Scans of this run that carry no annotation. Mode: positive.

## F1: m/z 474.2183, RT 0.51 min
86.0961 25, 87.0928 2, 101.0185 2, 127.0381 12, 128.0420 2, 132.1011 100, 133.0712 2, 145.0493 5
154.0757 2, 159.0335 3, 163.0600 15, 271.0761 3, 325.1153 5, 334.9860 2, 389.0562 2, 438.1864 2
444.1014 2, 456.2146 3, 474.2188 6

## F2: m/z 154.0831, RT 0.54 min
110.0301 24, 110.0704 51, 130.9813 14, 134.9412 32, 154.0839 100

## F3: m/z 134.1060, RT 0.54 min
86.0955 34, 87.0986 100, 88.1017 7, 132.1005 3, 134.1071 7

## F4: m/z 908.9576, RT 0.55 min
226.0488 13, 259.0740 9, 285.0934 9, 292.3579 8, 313.9348 19, 333.9497 7, 365.1012 20, 386.9470 13
386.9862 50, 387.9707 9, 397.9294 8, 466.0356 9, 479.0098 7, 496.8309 9, 506.1066 7, 531.8936 45
532.8966 11, 540.8721 11, 541.8837 33, 558.8842 76, 559.8775 7, 564.9158 7, 573.6083 9, 589.7139 10
609.5797 7, 622.6047 8, 686.7928 36, 702.2610 11, 709.6933 10, 767.0348 7, 768.9856 12, 777.8657 100
778.0057 7, 778.8590 23, 811.6409 8, 908.9710 12

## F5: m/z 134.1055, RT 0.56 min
86.0952 34, 87.0990 100, 88.1029 3, 132.1021 4, 134.1029 6

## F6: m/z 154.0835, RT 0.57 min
110.0321 35, 110.0680 52, 135.9471 17, 136.0088 26, 136.0366 13, 136.0854 10, 154.0830 100

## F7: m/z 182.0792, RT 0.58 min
113.9630 2, 119.0483 12, 123.0428 21, 136.0752 100, 137.0795 5, 147.0438 9, 159.9698 3, 165.0541 85
166.0565 6, 182.0807 66

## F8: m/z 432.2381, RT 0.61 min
86.0945 10, 124.0420 4, 132.1020 16, 144.0281 8, 156.0730 6, 162.0797 6, 170.9160 5, 188.0660 4
190.0740 4, 204.0620 7, 206.0722 6, 208.9636 4, 224.0803 18, 226.1133 6, 229.0901 6, 250.0673 7
267.0977 6, 284.0790 5, 293.0978 5, 301.0915 47, 301.1452 7, 302.1220 6, 304.1415 5, 310.1550 10
317.9123 5, 319.1537 100, 320.1524 17, 337.1208 5, 337.1651 39, 338.1674 9, 364.1716 4, 403.9245 5
415.0351 4, 429.9485 4, 430.2241 5, 432.2354 12

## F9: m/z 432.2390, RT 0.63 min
132.1010 29, 133.1096 5, 158.0503 12, 160.0684 4, 165.0562 5, 167.0326 5, 168.1092 5, 170.0120 6
170.0481 9, 176.0680 6, 176.9920 5, 188.0564 7, 192.0074 4, 196.1699 5, 202.0338 5, 206.0656 11
207.0585 5, 224.0858 13, 242.0867 13, 253.0656 11, 259.0793 7, 262.1766 7, 269.1046 5, 283.0775 5
300.1191 8, 301.0897 43, 301.1400 14, 301.2222 6, 319.1541 100, 320.1541 12, 322.1375 6, 337.1635 34
338.1494 14, 339.1643 5, 360.1006 5, 432.2350 15

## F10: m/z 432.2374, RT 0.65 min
88.0990 6, 132.1009 5, 133.1033 5, 153.0217 7, 154.0835 5, 155.0641 4, 176.0602 6, 182.0769 7
188.0566 8, 189.0622 4, 206.0714 7, 207.0579 4, 224.0815 16, 225.0206 4, 225.0822 4, 242.0950 6
249.0563 4, 266.0467 5, 274.1331 4, 281.0704 5, 283.0969 4, 300.0196 5, 300.1169 4, 301.0841 26
301.1441 30, 302.1002 4, 302.1256 8, 302.1570 5, 310.1577 5, 318.1244 4, 319.1561 100, 337.1628 50
338.1297 4, 338.1740 3, 353.2262 5, 413.1095 4

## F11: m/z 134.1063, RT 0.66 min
86.0954 32, 87.0988 100, 88.1019 4, 134.1052 7

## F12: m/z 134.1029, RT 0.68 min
86.0952 41, 87.0989 100, 88.0994 2, 132.1001 3, 134.1048 6

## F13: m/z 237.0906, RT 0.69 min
86.0949 11, 87.0443 5, 128.0520 8, 129.0492 4, 132.0996 11, 146.0597 100, 147.0637 29, 157.0763 8
191.0811 5, 192.0829 5, 203.9395 6, 219.0759 18, 237.0869 29

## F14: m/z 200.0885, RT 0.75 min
88.9538 5, 110.0588 9, 136.9299 10, 182.1220 11, 200.0921 100

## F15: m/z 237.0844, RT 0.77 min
86.0932 6, 97.0266 6, 128.0496 11, 133.0819 6, 146.0598 100, 146.1272 3, 147.0430 5, 147.0617 10
150.1200 4, 178.9485 5, 185.9326 4, 188.9272 5, 213.9279 5, 237.0830 23

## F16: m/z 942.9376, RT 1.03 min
120.0797 23, 166.0876 36, 167.0849 8, 194.2473 11, 201.0759 7, 260.0764 7, 261.0819 10, 278.0852 7
312.9240 7, 319.1013 9, 331.9360 19, 348.9788 7, 386.9831 36, 400.8207 7, 404.9971 8, 422.8093 11
432.3372 7, 472.8996 11, 531.8873 15, 541.8892 15, 558.8815 33, 559.8896 13, 564.8942 7, 580.1969 12
605.4691 8, 669.8552 10, 686.7974 24, 699.0222 7, 758.4243 9, 774.1882 7, 777.8579 100, 778.8636 27
779.8848 7, 795.8530 9, 857.7941 7, 942.9443 27

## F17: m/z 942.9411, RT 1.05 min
120.0791 25, 138.0558 7, 166.0864 31, 167.0881 11, 173.0747 7, 228.0519 7, 259.0747 7, 277.0865 9
285.9360 12, 313.9272 14, 315.9156 7, 331.9403 17, 347.0085 9, 358.9129 7, 384.9530 8, 386.9479 11
386.9839 52, 387.9833 7, 393.9846 10, 423.0001 7, 423.7943 9, 431.9797 8, 447.9360 7, 514.8594 11
531.9025 20, 532.9046 11, 541.8722 25, 542.8789 9, 544.8911 7, 558.8856 90, 559.8766 8, 675.9619 7
686.8041 22, 777.8618 100, 778.8632 19, 942.9514 10

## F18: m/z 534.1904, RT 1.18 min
120.0825 7, 132.0545 5, 147.1160 6, 166.0914 12, 167.0891 6, 186.0138 7, 188.0695 29, 200.9344 5
201.0428 5, 204.0300 13, 222.0407 30, 240.0560 24, 244.0264 5, 245.0522 6, 246.0706 8, 297.0769 8
323.0472 5, 339.2201 5, 367.0580 7, 368.9476 9, 369.1129 100, 370.1175 32, 371.1151 9, 377.8914 5
380.7296 5, 381.1888 5, 387.1253 40, 388.1257 8, 391.0846 10, 405.0960 5, 405.1326 4, 407.0620 5
422.9759 5, 450.0020 4, 460.1995 5, 486.2927 5

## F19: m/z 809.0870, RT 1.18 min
120.0769 6, 166.0858 5, 188.0656 32, 189.0701 14, 208.0249 5, 210.0486 4, 215.0589 5, 297.9658 4
327.0136 3, 335.0662 4, 353.0752 5, 353.1411 5, 357.9559 4, 396.0723 6, 400.0858 8, 405.0760 9
406.0793 4, 464.9617 6, 475.9791 3, 479.8568 6, 535.1921 4, 543.0686 5, 565.1628 4, 580.1416 4
585.1653 3, 588.8142 4, 597.9836 4, 622.0156 7, 643.9130 5, 644.0104 100, 645.0131 20, 650.6006 4
694.0447 6, 765.2665 4, 766.2531 5, 769.1301 4

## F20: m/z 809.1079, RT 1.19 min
127.8987 4, 166.0882 8, 177.0228 6, 186.0861 4, 188.0676 44, 189.0730 4, 190.0796 3, 222.0452 3
279.2702 4, 291.9432 3, 319.9722 3, 353.1379 5, 414.9971 3, 429.4940 4, 465.0356 3, 479.0230 3
479.1235 5, 480.1136 3, 501.1655 3, 560.6447 4, 561.1528 4, 562.6812 7, 566.1500 4, 576.6646 4
577.0217 3, 580.5991 4, 584.1899 4, 594.1202 3, 602.0248 3, 622.0151 7, 644.0098 100, 645.0159 23
728.0606 3, 758.9722 3, 762.1999 3, 765.2246 4

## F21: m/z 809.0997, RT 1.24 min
120.0796 5, 166.0742 5, 177.0060 5, 185.0787 5, 188.0700 62, 209.0338 5, 210.0477 10, 244.9920 6
291.9661 6, 358.0999 7, 405.0829 7, 442.0805 4, 465.0219 5, 476.0007 5, 484.0737 6, 494.5718 6
499.6084 9, 513.5655 6, 538.0996 6, 559.3148 5, 561.6580 5, 564.1621 5, 565.1657 7, 578.2011 6
599.5912 5, 611.1335 5, 622.0452 5, 641.6926 5, 644.0114 100, 644.1647 6, 645.0090 17, 645.2147 6
653.1516 8, 672.0978 5, 766.1510 5, 766.2139 6

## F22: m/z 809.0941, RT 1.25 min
120.0799 22, 166.0886 11, 185.1211 8, 188.0696 72, 189.0714 9, 210.0571 21, 286.0376 7, 288.0102 7
290.0627 9, 310.9634 7, 318.9280 6, 353.1381 6, 380.0900 6, 406.0191 10, 463.9565 7, 486.9978 7
534.0818 7, 534.6765 10, 553.0359 7, 580.4952 7, 604.0778 7, 622.0292 7, 622.1241 8, 640.1462 7
643.9196 12, 644.0077 100, 644.1335 8, 645.0052 16, 646.0323 8, 670.1676 7, 675.1204 7, 763.2017 8
765.2281 12, 766.2267 10, 790.1830 7, 807.2623 7

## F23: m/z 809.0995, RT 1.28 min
167.9836 6, 188.0437 7, 188.0652 26, 202.0453 6, 210.0518 11, 320.0215 8, 340.1343 6, 351.2951 6
352.9102 5, 353.1316 6, 354.1258 5, 359.0444 11, 388.1361 13, 395.9756 5, 417.9969 6, 425.0938 8
457.8483 7, 463.1401 6, 483.9173 6, 487.9118 6, 553.0944 5, 573.1171 6, 581.9554 8, 584.1729 6
602.0052 6, 622.0408 6, 644.0114 100, 645.0266 8, 646.0075 7, 648.1667 7, 743.9621 5, 761.9914 6

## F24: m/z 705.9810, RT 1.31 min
86.0974 8, 173.0099 7, 186.9708 8, 188.0662 8, 202.9498 6, 296.8662 8, 321.9283 6, 352.9641 7
378.9888 7, 395.1339 6, 395.9722 8, 426.0276 8, 427.9913 8, 435.0485 7, 477.9839 7, 515.9376 8
519.0154 6, 524.8501 6, 530.9340 10, 544.6906 6, 582.0140 20, 597.1605 8, 597.9625 8, 602.0345 24
603.0114 7, 607.0132 8, 616.8234 7, 622.0463 9, 623.9561 6, 626.0891 11, 643.5776 11, 644.0121 100
645.0118 24, 685.9521 6, 686.0847 11, 705.9756 70

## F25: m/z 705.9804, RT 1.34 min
227.9497 5, 248.9163 8, 268.9962 14, 271.9639 5, 284.9649 6, 290.2163 8, 291.9035 8, 331.9565 5
333.0198 6, 371.9848 7, 397.0278 7, 439.0192 6, 476.9393 7, 490.8219 9, 525.7657 8, 530.9669 6
540.0285 5, 562.0019 5, 576.5992 11, 582.0094 6, 583.9020 6, 591.9696 5, 602.0267 19, 615.6113 5
622.0189 5, 643.7329 5, 644.0096 100, 644.7909 7, 644.9512 5, 645.0034 5, 657.9767 5, 665.9645 9
685.9445 9, 705.9854 68

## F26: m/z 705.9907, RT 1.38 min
125.9926 6, 160.0556 7, 167.9989 6, 227.9503 4, 254.8902 11, 260.9195 6, 309.9537 8, 342.8554 5
351.9559 6, 352.9021 8, 375.4374 6, 378.9600 8, 515.9553 8, 518.0116 7, 571.9875 6, 575.2472 5
577.4428 6, 582.0154 9, 584.5268 12, 597.9631 7, 602.0216 22, 622.0237 11, 636.9783 6, 644.0101 100
645.0180 11, 645.2443 6, 645.9919 5, 677.4455 7, 685.9907 8, 705.9863 52

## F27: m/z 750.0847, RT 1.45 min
125.0292 6, 126.0449 6, 129.0515 100, 131.0522 7, 170.9042 7, 276.0550 7, 373.9578 13, 391.9724 7
400.9562 9, 418.9942 11, 430.9172 8, 440.6572 8, 451.4514 7, 501.8848 6, 502.7753 5, 502.8767 6
528.1498 5, 528.8695 5, 574.2134 8, 622.0206 10, 644.0015 11, 644.7107 7, 644.9980 8, 683.8170 11
685.7201 13, 705.9825 17, 711.8994 7

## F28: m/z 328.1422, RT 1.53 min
115.0618 3, 121.0238 5, 130.0636 7, 131.0492 4, 132.0819 14, 133.0839 6, 143.0557 3, 143.0958 4
145.0474 8, 146.0694 5, 161.0688 2, 162.0502 6, 162.0895 4, 166.0852 8, 178.0852 16, 190.1173 3
198.0892 8, 220.0965 3, 244.0510 2, 244.0976 15, 244.7859 3, 245.1105 4, 245.9107 3, 246.1095 6
248.1160 4, 264.1257 9, 275.1039 4, 292.1153 38, 302.0263 3, 310.0567 5, 310.1275 100, 311.1302 20
328.1374 16

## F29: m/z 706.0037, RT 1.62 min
83.0609 6, 163.9379 8, 190.9724 4, 215.9139 6, 227.8931 4, 228.9994 8, 247.9370 5, 253.9880 5
267.9436 4, 269.9279 3, 287.0672 5, 371.9751 4, 373.9720 10, 409.1537 6, 459.8721 4, 497.3824 5
499.9845 4, 515.9562 4, 518.0043 11, 535.8996 4, 581.7703 4, 582.0110 9, 591.9830 4, 599.9506 5
601.8804 4, 602.0110 22, 615.8893 4, 643.6799 4, 643.9231 6, 644.0089 100, 688.3558 4

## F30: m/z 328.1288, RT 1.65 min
99.0437 5, 120.0798 11, 121.0823 3, 130.0677 4, 132.0790 26, 133.8365 3, 134.0848 3, 143.0580 9
143.0832 5, 144.0641 4, 160.0765 3, 161.0653 14, 162.0910 4, 166.0878 4, 168.0873 4, 174.0901 4
191.0868 3, 198.0875 11, 199.0978 4, 208.1000 9, 218.1150 3, 244.0370 3, 244.0955 10, 246.1057 5
264.1228 31, 265.1303 4, 267.1248 3, 282.1376 5, 288.0179 4, 292.1194 40, 293.1232 5, 299.1891 5
309.2454 4, 310.1270 100, 311.1296 10, 312.1264 5

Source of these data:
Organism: Homo sapiens
Mass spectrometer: maXis impact HD
Material: stool (fecal swab)
Extract: 90% ethanol-water
Method: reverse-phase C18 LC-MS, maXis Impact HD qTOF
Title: American Gut Phase 1 - Metabolomics
